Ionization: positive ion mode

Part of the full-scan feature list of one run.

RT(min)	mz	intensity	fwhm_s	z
17.82	659.365	5.9e2	3	-
17.82	1039.517	5.8e2	2	-
17.82	138.978	5.4e2	5	-
17.82	112.017	4.0e2	4	-
17.82	1041.521	3.8e2	3	1
17.82	141.986	3.7e2	2	-
17.82	133.978	3.0e2	3	-
17.82	101.509	2.8e2	4	-
17.82	295.882	2.7e2	2	-
17.82	372.795	2.6e2	2	-
17.82	254.856	2.3e2	2	-
17.82	335.150	2.2e2	3	-
17.82	549.210	2.1e2	2	2
17.82	100.961	2.0e2	4	-
17.82	548.211	2.0e2	2	2
17.82	967.047	1.9e2	2	-
17.82	274.904	1.7e2	4	-
17.82	526.209	1.5e2	2	-
17.83	143.955	1.2e3	3	-
17.83	100.507	1.2e3	6	-
17.83	184.983	1.1e3	4	1
17.83	115.960	8.3e2	2	-
17.83	144.981	2.7e2	4	-
17.83	101.012	2.4e2	4	-
17.83	267.894	1.7e2	2	-
17.83	117.962	4.7e2	5	-
17.83	223.989	1.6e2	7	-
17.84	182.964	4.8e2	5	1
17.84	137.966	2.5e2	9	-
17.84	100.013	2.2e2	7	-
17.84	178.993	1.9e2	9	-
17.85	140.953	4.8e2	10	-
17.85	154.968	4.3e2	9	-
17.86	108.965	1.8e2	9	-
17.88	131.931	4.1e2	3	-
17.88	133.931	3.7e2	3	-
17.88	174.958	2.6e2	3	-
17.88	172.959	2.3e2	4	-
17.88	135.929	1.9e2	4	-
17.88	176.955	1.5e2	3	-
